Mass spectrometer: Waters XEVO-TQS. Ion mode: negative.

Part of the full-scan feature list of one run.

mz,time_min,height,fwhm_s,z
215.905,5.34,1.4e6,61,-
289.158,5.37,2.7e6,18,-
289.094,5.37,2.0e6,14,-
134.962,5.37,1.4e6,16,-
312.785,5.37,1.3e6,14,-
61.699,5.40,5.8e6,73,-
216.161,5.40,2.0e6,35,-
215.969,5.40,1.5e6,41,-
124.204,5.40,1.4e6,20,-
62.083,5.44,6.4e6,112,-
292.680,5.44,2.6e6,12,-
268.860,5.44,2.0e6,31,-
119.977,5.44,1.9e6,20,-
215.712,5.44,1.9e6,35,-
172.873,5.44,1.8e6,106,-
126.829,5.44,1.8e6,33,-
312.849,5.44,1.7e6,8,-
269.436,5.44,1.7e6,12,-
124.011,5.44,1.6e6,27,-
364.904,5.44,1.2e6,18,-
256.694,5.44,1.2e6,18,-
61.635,5.47,5.2e6,71,-
289.030,5.47,2.3e6,12,-
269.116,5.47,1.7e6,27,-
269.180,5.47,1.4e6,18,-
224.293,5.47,1.4e6,31,-
123.563,5.47,1.3e6,16,-
255.029,5.47,1.2e6,49,-
172.488,5.47,1.1e6,12,-
291.143,5.51,7.1e6,8,-
290.951,5.51,6.7e6,10,-
291.271,5.51,6.2e6,10,-
291.335,5.51,6.0e6,10,-
290.823,5.51,5.9e6,10,-
290.759,5.51,5.8e6,10,-
290.630,5.51,5.1e6,8,-
227.751,5.51,3.3e6,92,-
288.838,5.51,2.7e6,12,-
281.154,5.51,2.0e6,12,-
281.218,5.51,2.0e6,18,-
316.243,5.51,1.8e6,18,-
218.722,5.51,1.7e6,18,-
268.796,5.51,1.7e6,35,-
313.361,5.51,1.5e6,20,-
218.658,5.51,1.0e6,24,-
290.887,5.54,9.7e6,10,-
291.015,5.54,7.7e6,10,-
291.079,5.54,7.6e6,10,-
291.207,5.54,7.3e6,10,-
61.955,5.54,7.2e6,98,-
291.463,5.54,6.6e6,10,-
290.695,5.54,5.0e6,8,-
291.399,5.54,5.0e6,10,-
291.527,5.54,4.0e6,8,-
281.410,5.54,2.1e6,16,-
281.346,5.54,2.1e6,14,-
291.591,5.54,2.0e6,8,-
280.962,5.54,1.9e6,10,-
281.090,5.54,1.9e6,12,-
280.706,5.54,1.7e6,16,-
127.021,5.54,1.5e6,27,-
247.985,5.54,1.5e6,12,-
324.630,5.54,1.3e6,33,-
293.256,5.54,1.2e6,16,-
215.520,5.57,1.9e6,29,-
123.627,5.57,1.7e6,22,-
123.755,5.57,1.3e6,51,-
219.234,5.57,1.3e6,18,-
256.886,5.57,1.2e6,27,-
310.672,5.57,1.1e6,24,-
270.333,5.61,2.5e6,12,-
270.012,5.61,2.3e6,12,-
229.096,5.61,1.7e6,14,-
172.552,5.61,1.6e6,39,-
311.312,5.61,1.4e6,18,-
268.732,5.61,1.4e6,22,-
180.813,5.61,1.1e6,24,-
316.883,5.64,2.1e6,29,-
223.845,5.64,1.8e6,18,-
313.681,5.64,1.7e6,14,-
212.447,5.64,1.6e6,37,-
224.357,5.64,1.5e6,31,-
304.909,5.68,1.8e6,8,-
162.947,5.68,1.7e6,27,-
123.883,5.68,1.6e6,12,-
254.837,5.68,1.3e6,39,-
62.019,5.71,7.3e6,100,-
304.973,5.71,2.0e6,10,-
305.037,5.71,1.9e6,31,-
190.995,5.71,1.5e6,22,-
268.924,5.71,1.4e6,49,-
127.149,5.71,1.4e6,16,-
294.729,5.74,1.1e7,14,-
294.664,5.74,9.7e6,10,-
295.497,5.74,8.6e6,12,-
294.600,5.74,7.1e6,12,-
295.561,5.74,5.8e6,16,-
296.265,5.74,4.3e6,14,-
296.137,5.74,3.5e6,10,-
296.009,5.74,3.0e6,14,-
304.781,5.74,2.3e6,12,-
296.329,5.74,2.2e6,12,-
296.393,5.74,2.2e6,16,-
305.165,5.74,2.0e6,18,-
219.170,5.74,1.9e6,41,-
304.653,5.74,1.8e6,8,-
294.792,5.78,1.0e7,12,-
316.627,5.78,4.1e6,16,-
295.625,5.78,3.4e6,14,-
316.819,5.78,3.1e6,10,-
295.881,5.78,2.8e6,16,-
295.817,5.78,2.6e6,8,-
295.945,5.78,2.5e6,16,-
147.322,5.78,2.4e6,35,-
296.073,5.78,2.3e6,18,-
316.755,5.78,2.0e6,41,-
296.201,5.78,2.0e6,12,-
148.923,5.78,1.5e6,22,-
62.211,5.81,6.1e6,88,-
295.689,5.81,3.8e6,12,-
295.753,5.81,2.4e6,14,-
95.129,5.81,2.4e6,31,-
178.316,5.81,1.4e6,24,-
313.105,5.81,1.0e6,22,-
61.763,5.85,6.0e6,126,-
94.873,5.85,3.3e6,22,-
327.256,5.85,3.2e6,12,-
327.000,5.85,3.0e6,10,-
94.809,5.85,2.5e6,145,-
94.617,5.85,2.2e6,20,-
316.435,5.85,2.2e6,18,-
316.499,5.85,1.8e6,39,-
313.553,5.85,1.6e6,12,-
119.913,5.85,1.3e6,16,-
148.730,5.88,2.7e6,14,-
316.691,5.88,2.7e6,31,-
326.936,5.88,2.5e6,10,-
326.679,5.88,2.2e6,12,-
120.169,5.88,2.0e6,24,-
228.711,5.88,1.7e6,18,-
61.891,5.91,8.0e6,71,-
62.147,5.91,7.2e6,112,-
212.767,5.91,2.8e6,33,-
61.443,5.91,2.8e6,27,-
236.075,5.91,1.6e6,14,-
255.029,5.91,1.6e6,8,-
233.066,5.91,1.4e6,8,-
283.011,5.95,9.7e6,16,-
283.139,5.95,8.9e6,12,-
282.819,5.95,8.2e6,6,-
283.267,5.95,8.2e6,12,-
283.203,5.95,7.8e6,10,-
283.331,5.95,7.1e6,12,-
282.883,5.95,7.0e6,12,-
283.075,5.95,6.9e6,10,-
282.755,5.95,6.7e6,8,-
283.459,5.95,5.4e6,10,-
282.947,5.95,5.2e6,8,-
226.278,5.95,2.2e6,24,-
317.011,5.95,1.8e6,33,-
309.263,5.98,8.8e6,16,-
309.391,5.98,8.7e6,16,-
308.943,5.98,8.5e6,16,-
309.007,5.98,8.0e6,18,-
309.071,5.98,7.8e6,18,-
308.815,5.98,7.7e6,18,-
308.879,5.98,7.5e6,16,-
309.327,5.98,7.1e6,18,-
308.751,5.98,6.1e6,16,-
309.455,5.98,5.4e6,16,-
309.519,5.98,5.2e6,18,-
135.603,5.98,4.9e6,18,-
308.623,5.98,4.7e6,18,-
136.115,5.98,3.9e6,75,-
310.288,5.98,2.6e6,8,-
268.668,5.98,1.7e6,41,-
309.712,5.98,1.5e6,12,-
227.495,5.98,1.4e6,16,-
228.455,5.98,1.1e6,20,-
309.135,6.02,8.4e6,16,-
61.827,6.02,6.5e6,96,-
308.687,6.02,6.1e6,18,-
135.923,6.02,4.7e6,41,-
135.539,6.02,4.6e6,31,-
61.507,6.02,4.2e6,33,-
135.667,6.02,3.6e6,73,-
148.987,6.02,2.0e6,22,-
310.224,6.02,1.9e6,8,-
95.065,6.02,1.6e6,18,-
318.932,6.02,1.6e6,18,-
120.233,6.02,1.4e6,37,-
135.731,6.05,4.8e6,18,-
135.987,6.05,4.5e6,55,-
136.179,6.05,4.5e6,71,-
135.474,6.05,2.5e6,43,-
226.406,6.05,2.5e6,39,-
62.339,6.05,2.3e6,35,-
213.215,6.05,2.3e6,24,-
228.327,6.05,2.3e6,47,-
228.839,6.05,1.7e6,39,-
309.199,6.08,8.4e6,16,-
381.936,6.08,8.1e6,10,-
382.320,6.08,8.0e6,12,-
382.256,6.08,7.9e6,10,-
382.128,6.08,7.6e6,10,-
381.808,6.08,7.3e6,12,-
381.872,6.08,7.0e6,10,-
382.064,6.08,6.4e6,12,-
382.000,6.08,6.1e6,12,-
382.448,6.08,5.6e6,12,-
382.384,6.08,5.6e6,8,-
381.680,6.08,5.3e6,12,-
381.616,6.08,4.2e6,12,-
299.659,6.12,7.2e6,8,-
382.192,6.12,6.3e6,12,-
381.744,6.12,5.8e6,12,-
247.793,6.12,5.4e6,14,-
247.537,6.12,4.0e6,20,-
183.054,6.12,3.9e6,14,-
299.979,6.12,3.6e6,8,-
365.096,6.12,3.4e6,10,-
365.032,6.12,3.2e6,12,-
182.734,6.12,3.2e6,8,-
365.161,6.12,3.0e6,10,-
381.552,6.12,3.0e6,12,-
182.542,6.12,2.8e6,8,-
169.415,6.12,2.6e6,29,-
225.254,6.12,2.3e6,12,-
169.287,6.15,7.2e6,24,-
135.795,6.15,5.9e6,65,-
61.571,6.15,4.8e6,65,-
136.307,6.15,4.6e6,37,-
224.549,6.15,3.6e6,27,-
364.968,6.15,3.5e6,10,-
224.357,6.15,3.5e6,27,-
226.534,6.15,2.8e6,24,-
247.345,6.15,2.6e6,14,-
382.512,6.15,2.5e6,10,-
227.046,6.15,2.3e6,45,-
213.087,6.15,2.2e6,43,-
180.301,6.15,1.8e6,10,-
213.023,6.19,5.4e6,12,-
136.051,6.19,5.0e6,69,-
223.717,6.19,4.6e6,14,-
169.351,6.19,4.0e6,39,-
247.985,6.19,3.8e6,16,-
178.316,6.19,3.8e6,20,-
247.921,6.19,3.3e6,24,-
244.976,6.19,2.6e6,16,-
382.640,6.19,2.3e6,12,-
322.902,6.22,1.1e7,18,-
322.966,6.22,1.0e7,20,-
322.710,6.22,9.1e6,20,-
323.414,6.22,9.0e6,16,-
323.542,6.22,7.3e6,16,-
323.606,6.22,5.8e6,12,-
168.518,6.22,5.8e6,31,-
62.275,6.22,4.5e6,39,-
135.859,6.22,4.4e6,82,-
225.125,6.22,3.7e6,35,-
179.276,6.22,3.2e6,31,-
212.959,6.22,3.2e6,29,-
212.703,6.22,3.2e6,29,-
395.573,6.22,2.9e6,8,-
212.575,6.22,2.7e6,14,-
157.312,6.22,2.2e6,14,-
212.639,6.22,2.1e6,33,-
323.350,6.25,9.9e6,16,-
323.478,6.25,8.3e6,14,-
396.278,6.25,6.3e6,8,-
396.086,6.25,6.0e6,8,-
396.022,6.25,5.8e6,8,-
395.829,6.25,5.1e6,8,-
223.909,6.25,4.9e6,10,-
395.893,6.25,4.6e6,8,-
396.150,6.25,4.5e6,8,-
248.049,6.25,4.5e6,14,-
226.918,6.25,4.3e6,41,-
223.525,6.25,4.2e6,16,-
395.958,6.25,4.1e6,8,-
226.470,6.25,3.7e6,27,-
224.037,6.25,3.3e6,14,-
181.197,6.25,3.1e6,35,-
221.668,6.25,3.1e6,12,-
221.796,6.25,3.0e6,14,-
225.638,6.25,2.9e6,20,-
224.101,6.25,2.7e6,22,-
322.774,6.29,1.0e7,16,-
322.838,6.29,8.5e6,20,-
231.145,6.29,8.1e6,8,-
168.646,6.29,7.5e6,39,-
237.100,6.29,7.0e6,8,-
324.182,6.29,5.3e6,10,-
396.406,6.29,5.3e6,10,-
324.246,6.29,4.1e6,8,-
379.118,6.29,4.1e6,12,-
246.769,6.29,4.1e6,10,-
223.781,6.29,4.0e6,16,-
231.209,6.29,3.7e6,10,-
223.845,6.29,3.6e6,12,-
223.653,6.29,3.4e6,18,-
246.961,6.29,3.3e6,14,-
223.461,6.29,3.2e6,22,-
313.809,6.32,1.1e7,10,-
314.002,6.32,1.0e7,10,-
314.258,6.32,1.0e7,10,-
313.874,6.32,9.5e6,14,-
314.066,6.32,9.3e6,10,-
169.222,6.32,8.5e6,27,-
168.966,6.32,8.4e6,51,-
182.990,6.32,8.2e6,6,-
314.130,6.32,7.9e6,10,-
182.798,6.32,7.0e6,41,-
236.587,6.32,7.0e6,10,-
182.862,6.32,6.7e6,12,-
183.182,6.32,5.9e6,10,-
168.454,6.32,5.3e6,22,-
182.926,6.32,5.3e6,18,-
182.670,6.32,4.7e6,65,-
223.589,6.32,3.3e6,10,-
313.938,6.36,1.0e7,12,-
314.194,6.36,9.8e6,12,-
227.110,6.36,3.0e6,43,-
136.755,6.39,9.9e6,24,-
161.794,6.39,6.9e6,24,-
147.322,6.39,6.8e6,10,-
276.608,6.39,6.2e6,12,-
161.986,6.39,6.0e6,12,-
161.666,6.39,5.9e6,18,-
441.864,6.39,5.8e6,8,-
160.193,6.39,5.7e6,14,-
276.544,6.39,5.3e6,16,-
276.672,6.39,5.2e6,12,-
276.992,6.39,5.2e6,14,-
276.800,6.39,5.1e6,12,-
161.474,6.39,5.1e6,16,-
322.646,6.39,4.9e6,22,-
276.480,6.39,4.6e6,12,-
278.849,6.39,4.1e6,20,-
224.933,6.39,4.1e6,41,-
276.416,6.39,3.7e6,14,-
175.434,6.42,1.1e7,18,-
146.489,6.42,9.8e6,14,-
305.358,6.42,9.1e6,10,-
441.736,6.42,8.7e6,8,-
434.693,6.42,7.8e6,8,-
161.730,6.42,7.7e6,14,-
161.602,6.42,6.3e6,14,-
159.361,6.42,6.2e6,14,-
146.425,6.42,6.1e6,20,-
434.565,6.42,6.0e6,8,-
276.928,6.42,5.8e6,16,-
434.821,6.42,5.4e6,8,-
161.858,6.42,4.9e6,20,-
226.598,6.42,4.1e6,24,-
147.258,6.46,9.4e6,18,-
434.885,6.46,8.6e6,8,-
304.333,6.46,7.8e6,8,-
435.013,6.46,7.0e6,8,-
161.922,6.46,6.3e6,16,-
337.052,6.46,5.6e6,14,-
337.308,6.46,5.5e6,18,-
337.436,6.46,4.8e6,16,-
336.924,6.46,4.6e6,18,-
133.297,6.46,4.5e6,18,-
161.410,6.46,3.4e6,18,-
337.500,6.46,3.3e6,12,-
278.721,6.46,3.3e6,29,-
159.745,6.49,9.8e6,139,-
337.372,6.53,8.0e6,14,-
337.244,6.53,6.4e6,18,-
337.180,6.53,5.9e6,14,-
337.116,6.53,5.1e6,12,-
336.988,6.53,4.5e6,31,-
328.024,6.56,1.1e7,6,-
455.693,6.56,1.1e7,8,-
455.821,6.56,1.0e7,10,-
456.205,6.56,9.9e6,10,-
456.141,6.56,8.9e6,12,-
455.949,6.56,8.8e6,6,-
456.270,6.56,8.5e6,8,-
455.757,6.56,8.2e6,10,-
455.885,6.56,8.1e6,10,-
456.077,6.56,7.9e6,8,-
182.926,6.56,7.4e6,12,-
392.884,6.56,6.5e6,10,-
328.600,6.56,5.8e6,14,-
584.955,6.56,5.1e6,8,-
183.246,6.56,4.2e6,8,-
328.280,6.59,1.1e7,10,-
328.344,6.59,1.1e7,10,-
328.536,6.59,8.6e6,10,-
410.107,6.59,7.0e6,12,-
585.083,6.59,6.8e6,10,-
410.235,6.59,5.8e6,12,-
409.851,6.59,5.5e6,14,-
393.012,6.59,5.1e6,10,-
253.300,6.66,5.7e6,16,-
247.473,6.70,3.9e6,20,-
226.406,6.73,3.6e6,18,-
